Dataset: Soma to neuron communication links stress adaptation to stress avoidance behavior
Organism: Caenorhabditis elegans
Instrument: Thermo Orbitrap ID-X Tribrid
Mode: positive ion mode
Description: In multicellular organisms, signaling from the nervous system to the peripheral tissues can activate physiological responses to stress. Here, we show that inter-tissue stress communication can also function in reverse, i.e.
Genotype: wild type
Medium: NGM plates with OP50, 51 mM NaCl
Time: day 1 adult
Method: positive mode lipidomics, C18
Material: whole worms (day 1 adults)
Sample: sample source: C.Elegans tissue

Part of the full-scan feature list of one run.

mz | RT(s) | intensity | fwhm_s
432.295 | 158 | 3.3e5 | 38
304.175 | 158 | 2.9e5 | 151
464.285 | 158 | 2.9e5 | 117
655.398 | 158 | 2.7e5 | 30
402.248 | 158 | 2.7e5 | 161
300.180 | 158 | 2.6e5 | 122
374.254 | 158 | 2.4e5 | 119
314.305 | 158 | 2.2e5 | 11
258.279 | 158 | 2.2e5 | 12
506.322 | 158 | 2.0e5 | 11
362.217 | 159 | 9.9e5 | 313
326.378 | 159 | 3.4e5 | 11
556.442 | 159 | 2.6e5 | 23
590.426 | 159 | 2.4e5 | 14
618.376 | 161 | 8.2e5 | 21
450.358 | 161 | 5.4e5 | 11
694.408 | 161 | 2.3e5 | 24
378.248 | 161 | 2.1e5 | 116
600.468 | 161 | 2.1e5 | 23
445.636 | 162 | 6.0e5 | 14
1334.893 | 162 | 3.5e5 | 15
724.418 | 162 | 2.0e5 | 23
667.950 | 164 | 1.5e6 | 15
306.240 | 164 | 1.3e6 | 11
506.287 | 164 | 1.1e6 | 8
564.295 | 164 | 2.4e5 | 6
385.183 | 164 | 2.2e5 | 114
546.400 | 164 | 2.2e5 | 17
571.326 | 164 | 2.0e5 | 15
592.327 | 164 | 1.9e5 | 11
583.377 | 165 | 2.6e6 | 9
346.274 | 165 | 1.6e6 | 12
468.389 | 165 | 4.2e5 | 23
368.256 | 165 | 3.4e5 | 11
502.374 | 165 | 2.4e5 | 15
290.196 | 165 | 1.9e5 | 116
1165.747 | 167 | 1.2e6 | 9
512.415 | 167 | 3.4e5 | 21
320.207 | 167 | 3.1e5 | 152
662.403 | 167 | 2.8e5 | 30
488.275 | 167 | 2.3e5 | 8
700.418 | 167 | 1.9e5 | 24
708.424 | 168 | 4.8e5 | 20
325.274 | 168 | 4.8e5 | 8
424.363 | 168 | 4.1e5 | 24
594.376 | 168 | 1.9e5 | 9
504.308 | 170 | 2.6e6 | 8
530.322 | 171 | 1.9e6 | 11
568.337 | 171 | 4.2e5 | 12
592.360 | 171 | 2.5e5 | 17
1015.672 | 171 | 2.4e5 | 6
732.423 | 171 | 2.2e5 | 20
458.348 | 171 | 1.9e5 | 23
380.337 | 173 | 2.8e5 | 20
645.396 | 173 | 2.7e5 | 26
658.510 | 173 | 2.5e5 | 23
400.342 | 174 | 2.1e6 | 8
786.503 | 174 | 6.2e5 | 12
309.279 | 174 | 6.0e5 | 32
307.263 | 174 | 3.4e5 | 30
327.337 | 174 | 2.8e5 | 8
709.427 | 174 | 2.3e5 | 18
363.310 | 174 | 2.3e5 | 20
393.755 | 174 | 2.0e5 | 11
272.258 | 176 | 1.1e6 | 9
570.825 | 176 | 3.4e5 | 5
322.274 | 177 | 1.9e6 | 11
402.358 | 177 | 1.1e6 | 11
694.429 | 177 | 3.3e5 | 12
636.387 | 179 | 6.9e5 | 8
644.393 | 179 | 5.0e5 | 26
319.284 | 179 | 5.0e5 | 18
670.408 | 179 | 3.8e5 | 27
614.484 | 179 | 3.5e5 | 23
660.387 | 179 | 3.2e5 | 29
431.315 | 179 | 2.3e5 | 17
602.351 | 180 | 2.5e6 | 15
606.376 | 180 | 1.1e6 | 15
615.346 | 180 | 6.7e5 | 18
570.458 | 180 | 5.2e5 | 20
492.325 | 180 | 4.5e5 | 6
494.324 | 180 | 3.4e5 | 11
579.275 | 180 | 3.4e5 | 15
423.220 | 180 | 3.2e5 | 14
475.297 | 180 | 2.7e5 | 6
710.423 | 180 | 1.9e5 | 12
746.439 | 182 | 6.2e5 | 18
534.355 | 182 | 3.2e5 | 11
732.444 | 182 | 2.6e5 | 11
557.293 | 183 | 5.2e5 | 15
353.353 | 183 | 3.1e5 | 9
632.392 | 183 | 2.8e5 | 42
419.315 | 183 | 1.9e5 | 14
668.452 | 185 | 9.8e5 | 15
526.431 | 185 | 6.3e5 | 23
494.287 | 185 | 4.1e5 | 8
1335.897 | 185 | 2.6e5 | 15
532.302 | 185 | 2.6e5 | 6
734.440 | 185 | 2.2e5 | 20
482.405 | 186 | 7.0e5 | 23
275.258 | 186 | 3.0e5 | 23
525.353 | 186 | 2.9e5 | 15
478.301 | 186 | 2.3e5 | 35
1165.747 | 188 | 1.6e6 | 9
389.254 | 188 | 3.5e5 | 8
468.971 | 188 | 3.2e5 | 12
787.526 | 188 | 2.6e5 | 18
518.322 | 188 | 2.6e5 | 9
270.279 | 188 | 2.2e5 | 9
702.953 | 189 | 7.3e5 | 12
646.408 | 189 | 5.1e5 | 24
438.379 | 191 | 7.6e5 | 29
676.418 | 191 | 5.8e5 | 12
755.469 | 191 | 3.2e5 | 6
281.247 | 191 | 2.7e5 | 138
525.688 | 191 | 2.6e5 | 26
320.256 | 191 | 2.1e5 | 8
959.610 | 192 | 9.5e5 | 8
749.458 | 192 | 2.1e5 | 9
443.334 | 192 | 2.0e5 | 23
339.289 | 194 | 2.0e6 | 8
502.290 | 194 | 1.0e6 | 8
1008.700 | 194 | 6.4e5 | 8
1001.657 | 194 | 6.2e5 | 8
316.285 | 194 | 2.0e5 | 9
684.423 | 195 | 8.8e5 | 23
896.463 | 195 | 8.5e5 | 6
608.393 | 195 | 5.9e5 | 11
529.425 | 195 | 4.7e5 | 6
522.329 | 195 | 3.8e5 | 12
580.408 | 195 | 3.3e5 | 9
901.419 | 195 | 2.2e5 | 11
1018.582 | 195 | 2.0e5 | 8
544.337 | 197 | 2.6e6 | 9
1050.747 | 197 | 1.5e6 | 8
1057.791 | 197 | 7.4e5 | 6
1043.703 | 197 | 5.9e5 | 8
394.353 | 197 | 5.4e5 | 20
587.453 | 197 | 4.0e5 | 8
696.423 | 197 | 2.3e5 | 21
529.420 | 199 | 6.8e5 | 6
529.373 | 199 | 5.2e5 | 9
758.460 | 199 | 4.6e5 | 14
316.321 | 199 | 3.4e5 | 12
550.375 | 199 | 2.6e5 | 8
734.460 | 199 | 2.2e5 | 12
396.395 | 199 | 1.9e5 | 14
658.408 | 200 | 5.5e5 | 21
648.387 | 200 | 4.6e5 | 14
316.175 | 200 | 3.3e5 | 143
650.403 | 200 | 2.3e5 | 12
770.460 | 200 | 2.1e5 | 23
786.503 | 202 | 8.2e5 | 8
624.387 | 202 | 4.8e5 | 11
708.444 | 202 | 4.5e5 | 12
377.326 | 202 | 3.2e5 | 24
286.274 | 203 | 4.0e5 | 9
452.373 | 203 | 3.7e5 | 9
350.326 | 203 | 3.5e5 | 20
642.375 | 203 | 2.0e5 | 15
508.340 | 205 | 8.2e5 | 9
714.434 | 205 | 2.6e5 | 12
688.418 | 205 | 2.0e5 | 18
502.290 | 206 | 5.9e5 | 8
702.434 | 206 | 5.9e5 | 12
289.274 | 206 | 4.4e5 | 15
462.298 | 206 | 3.3e5 | 6
393.336 | 206 | 2.7e5 | 21
486.346 | 206 | 2.6e5 | 9
311.185 | 206 | 2.0e5 | 84
378.358 | 206 | 1.9e5 | 15
357.300 | 208 | 1.5e6 | 9
333.300 | 208 | 7.0e5 | 18
367.284 | 208 | 4.1e5 | 8
310.274 | 208 | 3.2e5 | 8
678.433 | 208 | 2.8e5 | 6
848.508 | 208 | 2.4e5 | 32
475.374 | 208 | 1.9e5 | 6
506.324 | 209 | 2.0e6 | 6
417.321 | 209 | 1.8e6 | 9
617.356 | 209 | 1.7e6 | 8
439.303 | 209 | 1.6e6 | 11
462.379 | 209 | 1.0e6 | 11
324.290 | 209 | 9.0e5 | 9
434.348 | 209 | 7.3e5 | 9
425.775 | 209 | 3.9e5 | 8
746.979 | 209 | 3.3e5 | 15
918.533 | 209 | 3.1e5 | 38
739.972 | 209 | 2.7e5 | 9
265.253 | 209 | 2.4e5 | 8
530.285 | 209 | 2.3e5 | 6
460.363 | 209 | 2.2e5 | 14
410.363 | 209 | 1.9e5 | 18
548.371 | 211 | 2.2e6 | 8
532.338 | 211 | 5.5e5 | 8
716.450 | 211 | 4.7e5 | 11
934.528 | 211 | 4.3e5 | 23
563.352 | 211 | 4.1e5 | 8
710.439 | 211 | 4.0e5 | 18
662.908 | 211 | 2.7e5 | 12
